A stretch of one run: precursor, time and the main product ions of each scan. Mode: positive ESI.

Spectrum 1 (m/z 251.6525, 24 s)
70.0662:46 84.0443:47 98.0596:78 116.0701:44 125.0704:243 154.0728:42 167.1173:281 175.1183:132 195.1119:999 196.1156:80

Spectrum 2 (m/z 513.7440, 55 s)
84.0807:235 129.1008:999 130.1045:173 216.1312:164 240.1329:308 329.2163:277 400.2363:159 455.7484:420 456.2537:251 464.7542:250

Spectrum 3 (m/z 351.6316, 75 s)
86.0961:101 119.0474:77 136.0742:999 137.0808:59 242.0391:51 249.1577:64 260.0503:98 273.0770:72 299.0623:68 325.0786:120

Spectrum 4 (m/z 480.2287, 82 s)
84.0799:558 120.0793:404 129.1004:999 130.1034:109 197.1628:208 198.0851:116 199.0690:374 240.1310:299 296.0577:112 422.7291:149

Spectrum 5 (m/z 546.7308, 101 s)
102.0526:138 126.0544:160 129.0998:268 154.0467:231 171.0745:274 189.0843:999 209.0912:131 217.0786:285 226.1154:318 243.1315:185

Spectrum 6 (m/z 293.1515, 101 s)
84.0797:297 91.0529:344 119.0469:268 120.0786:143 129.1005:779 136.0724:999 144.0989:113 147.0416:194 239.1486:87 258.1750:97

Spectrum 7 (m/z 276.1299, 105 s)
118.0638:108 130.0623:91 132.0787:90 144.0777:146 146.0568:580 147.0599:57 159.0890:118 170.0573:115 188.0670:999 189.0684:64

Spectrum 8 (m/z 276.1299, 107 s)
118.0632:94 130.0621:48 132.0784:98 144.0775:183 146.0572:713 147.0603:56 159.0877:134 170.0575:83 188.0674:999 189.0700:89

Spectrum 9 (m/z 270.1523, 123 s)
84.0796:377 103.0523:285 120.0783:999 121.0820:102 129.0997:416 130.0840:176 147.1081:97 157.0589:80 218.1434:119 226.1150:90

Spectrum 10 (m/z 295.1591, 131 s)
91.0526:140 92.0558:11 118.0623:20 119.0464:188 120.0497:15 121.0616:14 136.0724:999 137.0751:74

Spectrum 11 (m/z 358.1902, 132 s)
70.0649:346 102.0521:88 132.0989:232 136.0719:107 197.1232:301 199.1037:999 200.1054:67 227.0971:294 243.1288:451 358.1905:92

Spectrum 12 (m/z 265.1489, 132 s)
72.0799:438 103.0522:68 116.0637:34 120.0769:999 121.0788:56 131.0432:29 146.0492:42 166.0820:147 167.0851:30

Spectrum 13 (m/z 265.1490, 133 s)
72.0799:356 84.0783:29 103.0492:27 116.0670:37 120.0777:999 121.0815:72 131.0469:21 144.0957:22 149.0567:37 166.0834:161

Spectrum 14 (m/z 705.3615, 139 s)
183.1080:461 200.1345:999 228.1293:604 311.1643:352 312.1484:588 329.1742:456 482.2159:342 499.2410:303 687.3486:380 705.3621:599

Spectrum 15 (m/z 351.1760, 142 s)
84.0788:145 110.0691:999 111.0687:66 129.0986:219 130.0447:70 152.0782:65 156.0733:619 166.0563:175 225.0902:157 231.1210:115

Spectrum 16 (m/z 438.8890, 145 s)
84.0783:314 86.0942:426 120.0773:419 129.0982:999 184.1029:207 199.0648:266 209.0870:248 226.1112:176 240.1272:166 295.0872:440

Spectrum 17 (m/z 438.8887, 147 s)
129.0982:431 147.1084:384 153.0618:375 159.0537:317 170.0877:482 218.0910:316 234.1383:475 283.0676:312 331.1893:999 332.1921:216

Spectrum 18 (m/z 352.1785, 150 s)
86.0948:440 120.0759:99 123.0403:136 136.0725:999 137.0755:129 147.0367:104 165.0495:440 182.0775:728 193.0929:298 239.0955:324

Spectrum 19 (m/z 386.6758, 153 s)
136.0714:960 137.0737:113 157.0939:116 165.0482:150 185.0897:135 209.0976:172 227.1079:999 228.1109:112 244.1340:716 379.1999:334

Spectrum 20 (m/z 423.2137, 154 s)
86.0946:895 131.1142:999 136.0718:528 165.0503:208 182.0762:647 208.0915:486 242.1441:247 247.1010:486 292.1229:904 293.1074:558

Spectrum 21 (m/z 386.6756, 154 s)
70.0644:131 119.0458:166 123.0398:99 136.0720:878 165.0517:113 209.0981:154 227.1080:999 228.1123:148 244.1340:511 379.1994:340

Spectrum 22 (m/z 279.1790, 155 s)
70.0640:60 84.0789:247 86.0942:57 116.0668:278 129.0989:999 130.1014:79 181.1275:47 212.1326:46 230.1436:95 256.1603:86

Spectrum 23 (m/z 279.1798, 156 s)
84.0788:260 86.0941:145 110.0683:57 111.0933:63 116.0666:200 129.0986:999 183.1454:48 230.1444:116 256.1573:77 263.1681:58

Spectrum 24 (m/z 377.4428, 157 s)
86.0947:273 102.0520:205 157.0563:236 158.0879:224 175.1143:999 181.0563:159 200.1342:281 216.0913:155 271.1700:244 288.1958:690

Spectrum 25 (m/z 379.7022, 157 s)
86.0945:347 102.0526:208 157.0566:242 158.0881:235 175.1142:999 181.0561:175 200.1341:281 216.0923:153 271.1687:226 288.1957:643

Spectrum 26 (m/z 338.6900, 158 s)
120.0773:999 129.0986:393 130.0614:565 132.0768:662 159.0877:662 170.0553:814 209.0865:484 244.1588:323 285.1600:392 302.1866:681

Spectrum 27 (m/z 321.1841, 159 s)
70.0643:116 84.0788:402 110.0682:999 166.0572:221 178.1292:108 223.1494:103 234.1164:123 235.1126:92 251.1447:110 263.1311:175

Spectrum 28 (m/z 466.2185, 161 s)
86.0943:139 136.0716:236 143.1137:999 165.0504:154 171.1082:310 182.0763:177 216.0595:350 237.0804:306 262.0642:388 279.0896:199

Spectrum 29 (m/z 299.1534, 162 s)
70.0644:48 103.0516:158 112.0840:69 120.0776:999 121.0806:84 157.1041:58 166.0820:40 185.0980:45 228.0958:41 287.1429:175

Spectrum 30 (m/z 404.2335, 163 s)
84.0787:265 105.0637:176 129.0985:999 198.1197:249 216.0904:234 216.1288:296 226.1128:242 257.1538:223 258.1376:270 372.2160:263

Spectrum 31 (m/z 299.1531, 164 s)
70.0642:51 84.0786:62 98.0573:46 103.0516:176 112.0840:79 120.0772:999 121.0809:95 129.0982:95 228.0964:49 287.1436:138

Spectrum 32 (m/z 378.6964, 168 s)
84.0786:60 110.0683:111 129.0985:133 172.0809:126 200.0781:55 216.0665:61 243.0807:999 244.0865:85 263.1334:46 377.1351:235

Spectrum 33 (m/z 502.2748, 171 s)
86.0944:177 132.0984:225 173.0880:207 173.1240:999 197.1234:260 201.1177:520 215.1335:377 233.1431:225 242.1435:591 243.1280:648

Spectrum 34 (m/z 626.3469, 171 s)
101.0676:51 158.0886:50 175.1146:117 271.1696:62 339.1563:143 540.9919:66 622.0145:50 623.0164:706 624.0186:224 626.3460:999

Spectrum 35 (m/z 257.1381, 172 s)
70.0642:80 83.0587:73 86.0946:117 93.0415:59 110.0682:999 111.0705:67 120.0773:253 166.0559:52 178.1278:58 235.1126:84

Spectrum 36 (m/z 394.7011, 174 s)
84.0425:277 86.0944:353 102.0521:298 112.0836:261 132.0981:360 241.1229:999 258.1490:464 269.1171:368 286.1435:810 371.2307:770

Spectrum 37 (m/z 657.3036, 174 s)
241.1212:123 244.1565:155 269.1180:96 341.2101:435 500.2643:179 528.2646:416 529.2682:109 629.3077:966 630.3110:334 657.3039:999

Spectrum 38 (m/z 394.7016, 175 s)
84.0428:355 86.0945:407 102.0522:303 112.0841:323 132.0982:407 241.1234:999 258.1495:478 269.1182:353 286.1436:819 371.2307:759

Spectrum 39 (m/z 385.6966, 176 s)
86.0946:538 102.0523:297 130.0825:317 157.0570:417 172.1023:747 189.1299:645 200.1343:539 226.0754:236 285.1860:308 302.2111:999

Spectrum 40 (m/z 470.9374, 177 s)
86.0942:241 129.0987:472 173.1236:999 198.1191:226 216.0925:258 216.1286:221 226.1124:380 257.1544:195 258.1387:290 372.2147:762

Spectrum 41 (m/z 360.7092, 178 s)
70.0641:178 84.0788:183 129.0984:999 136.0717:231 230.1437:392 254.1434:121 256.1589:196 279.1268:184 311.2001:145 329.2101:299

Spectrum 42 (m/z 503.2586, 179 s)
86.0945:284 102.0524:173 132.0979:294 197.1231:313 215.1330:589 231.0917:169 243.1275:999 244.1310:137 259.0856:125 372.1667:99

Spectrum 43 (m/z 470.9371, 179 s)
86.0944:289 129.0987:571 173.1238:999 216.0906:253 216.1283:278 226.1128:469 257.1546:183 258.1375:305 372.2159:618 373.2178:193

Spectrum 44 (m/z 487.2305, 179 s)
119.0455:93 129.0982:114 136.0717:999 137.0748:105 147.0403:96 181.0919:137 226.1128:115 292.1217:119 390.1553:120 407.1829:119

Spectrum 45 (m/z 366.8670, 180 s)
84.0790:363 125.0674:311 127.0828:236 129.0985:999 159.0875:514 244.1588:335 256.1380:551 272.1689:197 284.1318:532 355.1887:238

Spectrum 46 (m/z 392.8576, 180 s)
84.0789:225 110.0682:999 120.0771:143 129.0984:840 136.0715:206 217.1276:144 226.1484:305 266.1536:161 310.1678:230 377.1828:207

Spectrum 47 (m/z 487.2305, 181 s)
119.0458:103 129.0987:157 136.0717:999 137.0749:111 147.0395:116 181.0923:133 226.1131:118 292.1220:124 390.1560:138 407.1811:124

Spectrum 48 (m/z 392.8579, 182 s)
70.0639:163 84.0787:250 110.0682:999 120.0768:142 129.0987:826 136.0711:178 226.1485:268 266.1532:160 310.1687:264 377.1830:213

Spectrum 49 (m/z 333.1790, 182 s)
70.0640:154 84.0424:136 84.0788:214 86.0944:222 110.0683:999 120.0774:174 129.0984:621 176.1134:379 226.1123:187 263.1315:301

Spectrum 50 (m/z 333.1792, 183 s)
70.0642:211 84.0424:176 84.0789:241 86.0945:281 110.0683:999 120.0774:208 129.0986:646 176.1133:374 226.1125:165 263.1321:273

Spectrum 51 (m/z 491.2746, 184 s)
70.0641:123 86.0940:89 126.0519:72 185.1595:171 195.1066:59 227.0970:121 263.1328:71 279.1263:999 280.1310:159 324.1468:167

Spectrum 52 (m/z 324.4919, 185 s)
110.0681:999 120.0773:569 129.0984:58 162.0980:90 166.0562:124 166.0804:86 207.1180:330 217.1016:106 235.1123:452 236.1160:59

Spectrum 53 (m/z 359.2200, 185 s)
86.0945:665 113.1056:93 129.0985:100 132.0979:192 138.0870:179 141.0977:568 155.1137:837 166.0819:161 183.1084:448 200.1342:999

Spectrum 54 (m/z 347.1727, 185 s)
70.0640:187 84.0787:499 103.0521:90 120.0775:803 121.0803:93 129.0984:999 226.1496:142 240.1294:231 301.1779:95 310.1665:108

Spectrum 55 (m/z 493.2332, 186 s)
70.0648:140 102.0519:128 126.0511:81 166.0814:120 199.1024:265 201.1180:306 227.0966:396 263.1318:999 264.1348:140 324.1467:181

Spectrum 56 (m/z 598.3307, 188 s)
158.0887:857 183.1450:340 186.0830:999 211.1399:208 226.1139:209 244.0874:495 285.1494:532 312.1850:190 358.1276:323 456.2589:226

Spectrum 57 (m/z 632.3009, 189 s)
132.0986:267 197.1238:428 215.1341:999 225.1185:265 231.0920:236 241.0758:284 243.1284:969 259.0867:345 354.1582:303 372.1685:392

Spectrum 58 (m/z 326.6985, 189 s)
103.0512:74 110.0688:999 111.0708:89 120.0781:565 162.0979:73 166.0577:107 166.0823:73 207.1186:337 217.1016:120 235.1138:537

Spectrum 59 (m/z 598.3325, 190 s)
141.0625:159 158.0890:840 183.1452:357 186.0835:999 211.1407:209 226.1142:214 268.1241:125 285.1500:484 312.1862:179 456.2614:169

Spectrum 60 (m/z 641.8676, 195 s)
129.1012:37 130.0486:47 147.0749:274 173.1273:150 201.1214:76 216.0964:70 216.1312:34 227.1015:64 244.1270:999 245.1305:152

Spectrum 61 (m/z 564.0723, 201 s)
86.0979:784 104.0539:295 129.1034:346 132.1032:330 171.1146:248 175.0917:856 181.0990:235 187.1462:237 203.0872:999 233.1523:351

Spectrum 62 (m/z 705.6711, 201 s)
84.0457:191 101.0721:250 195.0786:184 213.0893:217 231.1002:416 240.1006:378 241.0849:308 263.1419:999 369.1457:267 400.2027:196

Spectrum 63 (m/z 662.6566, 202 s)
84.0453:194 102.0567:264 110.0728:225 129.0663:572 195.0776:212 212.1066:280 240.0997:696 263.1422:999 264.1461:282 400.1999:214

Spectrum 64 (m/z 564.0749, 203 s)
86.0982:829 104.0546:321 129.1044:365 132.1039:291 171.1155:286 175.0927:848 181.0998:270 199.1110:298 203.0887:999 233.1538:351

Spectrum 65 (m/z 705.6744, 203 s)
101.0724:268 129.0682:236 195.0794:193 213.0905:246 231.1014:431 240.1017:405 241.0866:271 263.1430:999 369.1467:276 400.2038:203

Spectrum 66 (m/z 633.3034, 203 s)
86.0981:224 120.0826:256 129.1043:466 153.0684:306 157.1358:416 170.0951:999 218.0993:799 246.0946:639 283.0799:229 317.1331:407

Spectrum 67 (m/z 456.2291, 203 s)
129.1045:999 136.0771:201 167.0837:614 185.0954:403 217.1380:273 226.1581:488 233.0986:149 245.1330:148 310.1852:230 407.2346:303

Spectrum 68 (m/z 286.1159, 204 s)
123.0460:100 135.0824:291 149.0615:102 151.0603:85 155.0182:96 163.0779:999 164.0853:901 165.0891:77 179.0554:67 197.0663:513

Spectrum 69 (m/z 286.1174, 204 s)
123.0465:101 135.0833:333 149.0625:135 151.0610:79 155.0195:91 163.0788:999 164.0861:956 165.0903:112 179.0567:78 197.0676:466

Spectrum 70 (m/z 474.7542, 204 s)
86.0987:511 120.0830:785 157.1368:999 166.0898:398 185.1317:432 216.1023:501 226.0875:293 244.0980:681 299.1778:411 357.1858:289

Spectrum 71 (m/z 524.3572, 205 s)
70.0671:78 116.0730:160 169.1371:999 170.1401:89 185.1690:226 197.1328:704 198.1366:103 213.1652:241 310.2196:182 312.1983:180

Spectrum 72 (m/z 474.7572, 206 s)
86.0994:433 120.0842:736 157.1376:999 166.0907:281 185.1340:322 216.1031:475 226.0897:249 228.1393:241 244.0992:596 299.1814:304

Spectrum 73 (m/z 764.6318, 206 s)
84.0835:165 101.0739:164 110.0742:186 129.1056:510 263.1468:999 264.1499:160 400.2097:210 740.1375:231 740.3861:178 764.6314:638

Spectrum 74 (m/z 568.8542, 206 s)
129.1057:111 133.0638:85 198.1287:86 213.0921:147 226.1254:357 230.1200:999 231.1230:135 339.2144:225 468.2595:329 469.2618:104

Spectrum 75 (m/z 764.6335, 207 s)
84.0474:164 84.0838:191 101.0744:166 110.0748:186 129.1061:500 240.1056:176 263.1475:999 264.1496:160 400.2108:175 764.6338:325

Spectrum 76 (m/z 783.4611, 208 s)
158.0978:565 183.1548:402 186.0929:999 211.1509:276 285.1647:948 286.1694:207 312.2036:380 641.3826:634 641.8843:361 642.3854:228

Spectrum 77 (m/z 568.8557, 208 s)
110.0748:287 136.0793:999 155.0857:216 217.1404:825 235.1517:418 245.1357:262 270.1280:611 317.6794:204 337.2355:229 502.2940:222

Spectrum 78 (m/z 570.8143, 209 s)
110.0747:340 136.0801:999 155.0870:214 217.1403:781 235.1514:434 245.1352:257 270.1282:754 337.2336:315 365.2299:200 502.2930:200

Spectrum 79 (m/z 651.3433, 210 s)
129.1060:302 136.0802:229 226.1255:484 304.1720:276 312.1659:246 339.2139:318 392.6962:262 441.6872:999 442.1883:381 468.2590:448

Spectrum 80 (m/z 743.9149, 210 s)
86.0996:573 188.1083:510 216.1047:999 233.1570:984 329.1918:720 330.1768:556 426.2479:659 436.2421:641 658.3979:850 716.3393:680

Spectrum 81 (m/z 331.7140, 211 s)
86.0994:695 120.0843:645 141.1049:596 155.1229:401 166.0913:370 175.1251:680 253.1736:514 288.2113:999 305.1706:584 322.1963:979

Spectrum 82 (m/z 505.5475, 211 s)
84.0837:208 120.0843:684 129.1057:580 143.1232:219 186.1303:225 199.1140:695 217.1410:588 227.1101:999 234.1516:270 245.1352:248

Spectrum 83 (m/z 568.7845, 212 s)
127.0903:159 141.1068:212 155.0863:272 169.1026:196 186.1295:925 201.1297:313 284.1335:999 312.1652:312 369.2259:270 397.2219:400

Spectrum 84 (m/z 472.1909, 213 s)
84.0477:132 112.0424:136 130.0541:999 163.0806:280 164.0878:196 167.0208:266 197.0696:783 223.0859:268 240.1118:300 343.1429:150

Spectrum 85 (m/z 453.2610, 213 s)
86.0991:469 157.0654:445 175.1246:432 199.0773:421 200.1455:607 216.1051:625 288.2117:533 305.1709:737 322.1979:999 435.2862:940

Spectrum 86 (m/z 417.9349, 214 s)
129.1061:770 136.0798:999 230.1572:426 233.1359:215 235.1511:151 239.1573:288 256.1751:227 275.1585:203 311.2199:180 329.2288:396

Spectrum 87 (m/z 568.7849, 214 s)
141.1065:270 155.0863:263 169.1020:190 186.1294:876 201.1295:302 284.1328:999 285.1355:158 312.1649:259 369.2253:272 397.2226:341

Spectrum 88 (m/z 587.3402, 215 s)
110.0746:172 175.1244:184 226.1252:197 244.1009:154 266.1337:314 323.1567:275 355.1723:148 408.2474:282 436.2447:999 437.2471:232

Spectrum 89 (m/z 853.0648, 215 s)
120.0849:626 165.1077:243 263.1464:999 264.1504:232 276.1425:362 328.1361:197 626.3987:238 810.4788:269 820.7357:183 853.0691:470

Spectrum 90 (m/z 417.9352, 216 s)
70.0683:167 129.1063:812 136.0798:999 230.1579:367 233.1356:207 239.1580:255 254.1583:155 256.1748:191 275.1595:158 329.2294:316

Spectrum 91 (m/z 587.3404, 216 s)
110.0749:218 155.0978:142 175.1256:253 226.1249:205 244.1008:199 266.1346:326 323.1575:326 408.2488:302 436.2455:999 437.2466:253

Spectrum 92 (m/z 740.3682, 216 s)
159.0965:242 183.1549:647 188.0765:999 205.1037:553 211.1509:504 256.1011:142 318.1921:266 407.2057:159 415.2479:859 416.2512:278

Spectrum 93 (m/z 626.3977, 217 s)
129.1048:138 230.1560:126 233.1358:46 256.1777:44 329.2305:134 479.0096:50 541.0278:118 559.0369:51 623.0538:999 624.0556:291

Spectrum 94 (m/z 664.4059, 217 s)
86.0998:525 171.1188:179 187.0777:190 199.1872:999 227.1830:496 284.2065:300 300.1653:413 385.2575:152 413.2530:245 488.2993:280

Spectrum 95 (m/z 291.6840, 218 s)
86.0988:86 112.0917:124 120.0850:999 121.0864:71 143.0884:51 185.1089:91 211.1513:53 217.1451:50 253.1760:296 254.1783:53

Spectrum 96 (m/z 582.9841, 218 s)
70.0683:169 110.0748:394 129.1065:238 169.1392:228 226.1627:313 263.1478:999 264.1510:161 266.1700:222 395.2171:184 526.2629:177

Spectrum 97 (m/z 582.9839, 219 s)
70.0683:191 110.0748:442 129.1063:269 169.1392:283 226.1624:329 263.1480:999 264.1513:173 266.1699:226 395.2182:184 526.2625:170

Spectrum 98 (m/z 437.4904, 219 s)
70.0685:376 110.0751:999 120.0848:493 129.1063:729 136.0801:570 226.1626:489 263.1477:315 266.1704:320 377.2053:322 395.2162:302

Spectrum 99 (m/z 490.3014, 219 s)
115.0907:118 120.0845:999 121.0875:158 147.1173:114 191.1247:294 198.1302:171 219.1191:235 226.1260:621 389.1962:217 423.2776:118

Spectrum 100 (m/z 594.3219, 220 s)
70.0689:220 129.1062:395 136.0802:272 169.1393:308 173.0986:420 201.0934:393 217.1413:235 226.1627:578 263.1480:999 314.1280:224

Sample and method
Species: Mus musculus
MS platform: impact
Method: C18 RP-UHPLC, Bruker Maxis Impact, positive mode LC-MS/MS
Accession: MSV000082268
